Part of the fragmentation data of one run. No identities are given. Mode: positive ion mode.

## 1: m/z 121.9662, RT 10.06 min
81.0443:238 121.9651:999

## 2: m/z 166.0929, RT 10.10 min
82.0267:24 83.0592:43 107.0603:48 108.0071:27 112.9431:32 123.0887:27 123.1075:35 124.0879:999 125.0740:171 126.0639:27 126.0822:44 138.0926:32 148.0627:28 149.0683:31

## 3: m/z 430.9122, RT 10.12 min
82.9437:93 87.9756:111 90.9766:515 158.9621:415 226.9539:999 294.9463:149 295.9159:90 365.1416:97 368.9798:97 372.1752:90 382.3198:121 388.0446:86 390.6960:97 428.2999:304 429.1732:107 429.2254:138 429.2787:698 429.3259:145

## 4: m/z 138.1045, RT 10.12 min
119.9595:70 121.0762:56 122.0696:51 122.0959:53 123.0907:100 138.1030:999

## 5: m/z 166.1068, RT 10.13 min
81.0420:38 83.0561:30 84.0440:32 103.9221:36 107.0607:63 123.0916:63 124.0870:999 125.0824:101 126.0720:23 127.0517:21 148.0871:44

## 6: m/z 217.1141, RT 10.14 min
80.9474:549 90.9744:999 119.0054:240 145.0781:240 160.1153:290 173.9940:420

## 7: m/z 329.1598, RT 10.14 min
84.0799:61 87.0420:54 90.9754:298 91.9832:77 148.0120:112 158.9720:95 166.1176:54 167.0893:54 191.0160:58 205.0785:61 207.1259:100 212.0940:54 223.9514:75 255.1178:98 261.0833:68 269.1618:63 284.1590:63 329.1582:999

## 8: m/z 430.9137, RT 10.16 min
90.9777:288 158.9655:84 160.9718:43 226.9534:999 227.9695:55 294.9488:45 309.1751:70 325.9891:45 343.2976:45 362.9181:65 384.9468:50 415.2725:55 428.2294:82 428.3210:98 428.9012:70 429.2835:267 429.3205:144 429.3613:53

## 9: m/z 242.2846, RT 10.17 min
85.1039:140 90.9763:63 107.9706:52 152.9703:81 166.0957:52 173.9903:45 185.0834:47 195.9721:131 196.1361:50 198.0641:43 212.1294:52 223.0954:54 226.1023:41 242.2880:999

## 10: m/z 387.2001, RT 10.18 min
82.9421:47 109.1071:58 147.0148:60 152.0095:45 163.0071:42 168.0421:45 181.0865:47 190.9895:54 191.0197:65 195.9709:51 216.9177:52 254.0576:51 255.1259:51 341.2026:127 353.1941:43 385.1944:100 385.2618:293 387.2020:999

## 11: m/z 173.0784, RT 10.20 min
130.0608:169 131.0526:52 131.0677:88 133.0752:57 134.9748:52 173.0795:999

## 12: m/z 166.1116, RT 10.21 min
81.0430:54 83.0604:43 84.0440:25 122.0871:28 124.0865:999 125.0628:34 125.0839:91 148.0857:42 149.0811:21 150.0369:28 151.0111:41

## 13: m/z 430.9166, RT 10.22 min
90.9769:183 107.9672:36 133.9887:39 140.0629:42 158.9630:110 216.9274:53 225.0503:42 226.9507:999 235.9607:63 261.9653:39 294.9302:47 343.2089:34 359.1468:62 364.9770:39 428.3069:132 428.4764:39 429.2297:92 429.2835:358

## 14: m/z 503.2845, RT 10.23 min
195.9746:74 226.9508:139 230.9861:56 233.0222:93 235.1306:80 242.2842:69 276.1294:54 298.9643:147 303.0844:67 366.1472:82 444.2172:63 456.0772:59 457.2814:74 501.2517:91 501.3283:236 501.3772:54 501.4627:69 503.2844:999

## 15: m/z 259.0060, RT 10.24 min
87.9781:236 90.9782:999 95.0160:66 104.0102:220 105.0098:66 108.9882:129 123.0154:91 126.0288:60 131.0222:66 139.0975:75 147.0148:283 148.0103:101 170.9638:85 173.9937:88 190.0237:342 208.9836:91 217.1374:75 241.2587:60

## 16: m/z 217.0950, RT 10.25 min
80.9483:999 82.9460:161 90.9768:598 120.0701:143 137.1076:161 147.1114:339 173.0951:178 174.1177:187

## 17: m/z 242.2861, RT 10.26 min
85.0934:35 85.1071:43 90.9610:29 90.9762:181 107.9694:34 113.1309:58 116.9603:48 123.1207:37 133.0591:35 158.9636:35 174.9893:34 195.9623:130 203.0523:61 213.9458:29 213.9828:34 215.1055:40 221.0242:29 242.2878:999

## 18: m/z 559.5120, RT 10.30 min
87.0421:75 99.9398:60 147.0163:52 190.9956:50 220.9683:55 226.9529:102 233.0240:55 235.9678:110 295.8996:105 346.9754:70 352.8045:53 420.1907:50 457.2785:53 515.3169:83 557.3424:102 557.4136:85 557.4948:62 559.5171:999

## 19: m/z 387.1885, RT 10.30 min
80.9545:313 87.9768:421 120.9658:304 157.0640:284 158.9699:451 169.0298:480 184.8784:294 191.0189:500 198.0777:265 241.9802:274 249.0734:313 315.1503:304 317.2027:392 326.1563:294 341.2006:706 385.1526:274 385.2529:999 385.3096:313

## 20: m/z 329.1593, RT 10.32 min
80.9457:52 87.9757:145 90.9734:88 91.9783:60 105.0022:126 155.9629:62 158.9669:238 163.0051:57 181.0742:74 186.1046:67 195.1026:57 195.9706:195 207.1264:179 214.9607:57 215.9949:67 327.1764:72 327.2817:57 329.1583:999

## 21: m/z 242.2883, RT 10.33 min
90.9763:82 126.0277:50 152.9654:122 160.1176:99 166.0700:93 173.9774:67 175.0331:76 176.1051:90 185.0876:47 195.9752:166 212.1423:73 213.9645:55 226.1360:55 242.2843:999

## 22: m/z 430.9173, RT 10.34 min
90.9762:300 158.9628:473 170.0293:81 184.8920:106 193.0869:65 197.0767:67 216.9258:97 226.9532:999 227.9551:90 280.1165:69 364.2056:76 371.2187:67 388.9676:72 415.2452:74 428.1796:76 428.2941:78 428.9677:74 429.2834:413

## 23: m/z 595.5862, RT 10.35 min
140.9648:106 152.9689:116 158.9648:138 195.9694:313 213.0046:94 226.9541:341 235.9646:570 249.1179:100 263.9605:423 362.9287:113 368.9530:338 386.9592:269 436.9403:150 465.0088:110 476.9589:100 504.9277:999 505.9269:128 593.3406:122

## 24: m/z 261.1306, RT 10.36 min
87.9764:52 90.9759:224 99.0830:52 120.0788:78 124.0788:64 125.0909:54 126.0252:205 126.0644:101 148.0208:71 149.0574:87 158.9648:151 164.0792:54 173.0283:64 191.9940:57 215.9940:52 219.1489:59 245.1527:73 261.1313:999

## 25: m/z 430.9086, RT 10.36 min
90.9767:620 91.9829:69 122.0963:74 158.9637:279 177.0145:77 226.9529:999 227.0333:87 227.0764:69 227.2685:72 269.0298:69 298.1931:79 306.1617:74 360.9547:61 428.3151:169 429.1682:113 429.2806:333 429.3198:279 429.3788:69

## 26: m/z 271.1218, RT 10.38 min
82.9447:208 103.0406:233 106.9114:291 123.0443:200 123.1164:192 134.9994:291 147.0006:250 147.0678:216 148.0149:233 148.0886:799 155.0686:233 188.1080:225 203.0314:200 214.1494:192 227.0304:275 230.1398:999 269.1952:192 271.1196:283

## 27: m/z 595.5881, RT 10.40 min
152.9655:136 158.9617:115 195.9699:318 226.9539:115 235.9614:191 258.0074:113 260.9614:136 263.9361:228 263.9593:370 310.3242:144 325.9487:153 331.9481:191 386.9623:283 408.9415:133 416.9791:127 504.9262:999 505.9351:136 595.5816:159

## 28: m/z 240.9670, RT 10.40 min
87.9774:550 90.9739:469 123.0886:550 172.9913:469 184.1696:347 184.9825:856 200.0868:387 202.7759:367 213.9916:999 222.1026:428

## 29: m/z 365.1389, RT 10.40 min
90.9756:736 91.9788:50 132.9855:38 147.0137:61 158.9655:555 162.9778:51 162.9949:48 164.0815:58 220.9312:36 226.9510:562 227.9470:36 228.9523:41 230.9795:48 235.1276:41 235.2045:48 247.1082:67 321.8765:51 365.1364:999

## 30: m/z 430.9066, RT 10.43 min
90.9763:445 107.9466:73 147.0139:59 158.9663:156 185.9088:59 226.9528:999 245.9793:51 264.0632:57 287.1701:53 294.1086:67 294.9393:51 295.9028:63 346.2096:53 410.2082:55 428.3087:186 428.3437:75 429.2287:57 429.2935:364

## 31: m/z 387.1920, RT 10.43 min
90.9740:304 148.0085:316 151.9861:164 152.0073:202 152.9641:190 168.0364:417 169.0286:266 191.0139:386 195.9700:411 197.0420:190 237.1148:158 241.1046:228 273.0138:164 319.1236:234 341.1936:171 385.1393:221 385.1886:247 385.2581:999

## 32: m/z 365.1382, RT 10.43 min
80.9459:80 90.9767:835 123.0405:177 158.9665:969 163.9933:80 184.8904:87 191.0179:167 195.9721:117 206.1879:117 213.0102:80 222.9796:80 226.9527:972 231.1068:97 235.0277:120 249.1151:110 295.1488:80 307.1459:84 365.1329:999

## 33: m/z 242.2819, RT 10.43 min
90.9790:192 172.9810:72 180.0886:72 184.9937:75 186.0747:72 195.9698:52 220.1011:52 228.1288:94 242.2848:999

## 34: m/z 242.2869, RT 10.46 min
90.9777:54 99.1186:39 107.9623:39 121.0803:37 157.1077:49 172.9894:31 174.0947:29 185.1075:66 195.9744:100 197.9789:36 213.9828:46 227.1355:31 242.2876:999

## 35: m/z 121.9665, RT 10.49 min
83.0638:83 108.9399:79 121.9654:999

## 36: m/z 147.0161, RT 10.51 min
101.9068:20 103.0474:22 107.0615:28 118.0138:27 121.9671:32 122.9708:58 123.9649:999 130.0236:52 133.9608:68

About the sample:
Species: Homo sapiens
Instrument: impact
Sample: time: day 6; material: feces; clinical group: healthy; method: C18 reverse phase, ESI positive, Maxis Impact HD; extract: ethanol-water (9:1)
Data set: Malawi Legume Study
Repository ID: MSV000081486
